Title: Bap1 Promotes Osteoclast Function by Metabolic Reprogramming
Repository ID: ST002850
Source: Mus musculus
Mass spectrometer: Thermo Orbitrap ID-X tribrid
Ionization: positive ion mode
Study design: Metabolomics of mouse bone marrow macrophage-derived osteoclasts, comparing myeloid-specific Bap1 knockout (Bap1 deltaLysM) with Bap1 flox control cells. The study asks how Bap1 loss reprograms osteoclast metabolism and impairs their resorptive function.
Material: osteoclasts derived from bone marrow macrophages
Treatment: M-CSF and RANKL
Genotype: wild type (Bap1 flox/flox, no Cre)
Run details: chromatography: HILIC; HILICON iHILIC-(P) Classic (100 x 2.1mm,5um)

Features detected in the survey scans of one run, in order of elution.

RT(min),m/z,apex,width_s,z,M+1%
7.41,153.091,6.3e3,17,-,-
7.41,103.955,5.9e3,23,-,-
7.41,89.071,5.2e3,15,-,-
7.44,152.057,1.0e5,9,-,-
7.44,356.211,3.5e4,11,2,54
7.44,358.221,2.6e4,11,-,-
7.44,723.371,2.4e4,11,-,-
7.44,319.172,2.3e4,13,-,-
7.44,876.790,2.0e4,9,3,89
7.44,430.976,1.5e4,11,-,-
7.44,497.782,1.1e4,11,-,-
7.44,187.108,1.1e4,23,-,-
7.44,141.066,8.8e3,70,-,-
7.44,814.649,8.6e3,9,-,-
7.44,112.076,8.2e3,75,-,-
7.44,400.141,7.2e3,9,-,-
7.44,348.188,6.6e3,13,-,-
7.44,114.068,6.0e3,34,-,-
7.48,386.047,1.1e5,11,-,-
7.48,291.130,5.7e4,8,-,-
7.48,574.298,2.7e4,13,3,120
7.48,147.113,2.7e4,13,-,-
7.48,298.137,2.2e4,13,-,-
7.48,287.146,1.9e4,13,-,-
7.48,115.123,1.9e4,13,-,-
7.48,84.081,1.8e4,13,-,-
7.48,365.062,1.6e4,8,-,-
7.48,442.042,1.3e4,8,-,-
7.48,168.066,1.3e4,36,-,-
7.48,273.174,1.3e4,9,-,-
7.48,305.157,1.3e4,9,-,-
7.48,301.685,1.2e4,15,-,-
7.48,139.087,1.2e4,75,-,-
7.48,198.027,1.1e4,9,-,-
7.48,408.029,1.1e4,9,-,-
7.48,169.097,9.9e3,81,-,-
7.48,186.124,9.6e3,19,-,-
7.48,95.086,8.5e3,62,-,-
7.48,330.693,7.5e3,9,-,-
7.48,436.215,5.7e3,9,-,-
7.48,126.077,5.4e3,15,-,-
7.51,287.177,1.3e5,11,2,21
7.51,232.140,6.3e4,19,-,-
7.51,216.171,5.0e4,11,-,-
7.51,474.274,3.0e4,11,-,-
7.51,392.184,2.7e4,8,-,-
7.51,277.151,1.3e4,8,-,-
7.51,293.681,1.3e4,9,-,-
7.51,428.244,8.9e3,13,-,-
7.51,188.128,8.5e3,38,-,-
7.54,552.772,2.1e4,13,-,-
7.54,415.204,1.1e4,8,-,-
7.54,226.116,1.0e4,9,-,-
7.54,250.051,9.7e3,47,-,-
7.54,431.243,8.7e3,13,-,-
7.54,568.514,8.2e3,8,-,-
7.54,201.160,7.3e3,8,-,-
7.54,158.165,5.1e3,11,-,-
7.57,417.240,2.0e5,9,2,32
7.57,447.242,3.6e4,17,2,49
7.57,289.162,2.6e4,9,-,-
7.57,337.191,1.3e4,30,-,-
7.57,141.113,1.2e4,8,-,-
7.57,272.043,1.1e4,8,-,-
7.57,710.390,9.7e3,9,-,-
7.57,136.087,8.4e3,64,-,-
7.57,154.061,8.4e3,64,-,-
7.57,100.039,7.0e3,68,-,-
7.60,234.077,5.7e4,53,-,-
7.60,497.259,5.4e4,11,2,47
7.60,419.245,3.8e4,13,2,37
7.60,345.201,1.9e4,11,-,-
7.60,197.176,1.5e4,17,-,-
7.60,370.706,1.4e4,6,-,-
7.60,128.954,1.1e4,21,-,-
7.60,88.113,9.3e3,11,-,-
7.60,406.204,8.2e3,25,-,-
7.60,145.097,7.2e3,17,-,-
7.60,180.138,6.6e3,32,-,-
7.63,456.761,3.4e4,11,2,32
7.63,261.156,3.3e4,11,-,-
7.63,261.037,2.6e4,8,-,-
7.63,442.266,1.5e4,13,-,-
7.63,159.113,1.3e4,116,-,-
7.63,283.019,1.0e4,13,-,-
7.63,457.593,9.8e3,11,3,117
7.63,241.155,7.6e3,34,-,-
7.63,99.044,6.9e3,38,-,-
7.63,399.764,5.6e3,21,-,-
7.67,674.815,1.7e5,9,2,82
7.67,486.298,1.3e5,13,2,64
7.67,307.122,3.9e4,17,-,-
7.67,449.077,3.2e4,9,-,-
7.67,748.379,1.9e4,8,-,-
7.67,588.074,1.9e4,11,-,-
7.67,685.806,1.4e4,11,-,-
7.67,547.259,1.3e4,9,-,-
7.67,316.690,1.0e4,23,-,-
7.67,342.244,9.3e3,15,-,-
7.67,390.221,8.5e3,13,-,-
7.67,100.051,7.8e3,43,-,-
7.67,538.826,7.4e3,15,-,-
7.67,182.154,5.3e3,17,-,-
7.67,136.112,5.0e3,36,-,-
7.70,277.103,1.0e5,9,1,9
7.70,351.213,5.1e4,9,2,30
7.70,484.749,4.6e4,8,-,-
7.70,883.931,1.4e4,9,-,-
7.70,273.174,1.3e4,11,-,-
7.70,738.863,1.1e4,9,2,123
7.70,760.585,1.1e4,21,-,-
7.70,243.074,1.1e4,15,-,-
7.70,473.264,1.0e4,44,-,-
7.70,701.419,9.3e3,9,-,-
7.70,748.713,7.7e3,9,-,-
7.73,302.054,2.0e4,13,-,-
7.73,174.077,1.5e4,198,-,-
7.73,405.199,7.9e3,19,-,-
7.73,139.050,7.9e3,17,-,-
7.73,662.896,6.3e3,8,-,-
7.73,141.091,5.7e3,19,-,-
7.73,108.081,4.9e3,13,-,-
7.73,149.071,4.8e3,9,-,-
7.73,97.991,4.6e3,11,-,-
7.76,808.374,7.7e4,9,3,115
7.76,263.087,5.8e4,9,-,-
7.76,654.186,4.0e4,8,1,20
7.76,512.278,1.5e4,17,-,-
7.76,545.953,1.3e4,13,3,132
7.76,133.063,1.3e4,21,-,-
7.76,469.829,1.3e4,9,-,-
7.76,285.069,9.2e3,8,-,-
7.76,98.060,8.2e3,61,-,-
7.76,144.066,7.0e3,49,-,-
7.76,336.202,6.5e3,25,-,-
7.79,138.091,1.6e5,27,-,-
7.79,115.087,1.2e5,40,-,-
7.79,357.123,1.2e4,13,-,-
7.79,129.077,1.2e4,107,-,-
7.79,415.715,1.1e4,9,2,60
7.79,147.984,1.1e4,57,-,-
7.82,123.055,1.4e5,38,-,-
7.82,205.118,2.3e4,9,-,-
7.82,510.194,1.9e4,13,-,-
7.82,164.921,1.5e4,25,-,-
7.82,510.801,1.2e4,8,2,60
7.82,391.717,8.7e3,8,-,-
7.82,493.767,7.9e3,17,-,-
7.82,100.112,6.8e3,23,-,-
7.82,268.049,6.7e3,8,-,-
7.82,303.203,6.6e3,13,-,-
7.82,233.124,5.8e3,11,-,-
7.82,156.102,3.9e3,13,-,-
7.85,505.257,9.1e4,11,2,49
7.85,445.738,5.3e4,13,2,49
7.85,249.072,3.3e4,9,-,-
7.85,494.295,1.9e4,15,2,56
7.85,919.702,1.7e4,8,-,-
7.85,238.038,1.5e4,8,-,-
7.85,106.053,1.5e4,71,-,-
7.85,162.009,6.5e3,15,-,-
7.85,126.077,5.7e3,9,-,-
7.85,981.133,5.7e3,8,-,-
7.85,212.164,5.5e3,13,-,-
7.85,283.175,5.3e3,15,-,-
7.85,211.133,5.0e3,19,-,-
7.89,522.274,8.7e4,11,3,82
7.89,340.081,7.0e4,9,-,-
7.89,851.071,5.5e4,9,3,86
7.89,782.907,4.0e4,9,2,82
7.89,127.073,3.1e4,322,-,-
7.89,142.939,2.6e4,13,-,-
7.89,508.003,2.1e4,8,-,-
7.89,444.220,1.9e4,9,-,-
7.89,919.953,1.8e4,9,-,-
7.89,541.282,1.4e4,8,-,-
7.89,262.888,1.4e4,8,-,-
7.89,362.063,1.1e4,8,-,-
7.89,652.852,1.1e4,8,-,-
7.89,435.570,1.1e4,11,-,-
7.89,683.138,9.7e3,9,-,-
7.89,154.123,9.6e3,64,-,-
7.89,410.207,8.6e3,8,-,-
7.89,683.388,8.0e3,9,-,-
7.89,168.077,7.2e3,17,-,-
7.89,140.082,6.8e3,30,-,-
7.89,99.092,6.1e3,40,-,-
7.89,647.107,6.0e3,11,-,-
7.89,283.122,5.7e3,19,-,-
7.89,114.055,5.1e3,36,-,-
7.89,134.081,5.1e3,15,-,-
7.89,425.207,4.9e3,9,-,-
7.92,493.306,3.2e4,19,1,16
7.92,327.724,1.9e4,19,2,30
7.92,85.076,8.9e3,61,-,-
7.92,94.065,4.6e3,15,-,-
7.95,948.213,1.0e5,9,2,94
7.95,947.963,6.5e4,8,2,163
7.95,943.808,3.5e4,9,3,184
7.95,272.202,2.6e4,21,2,44
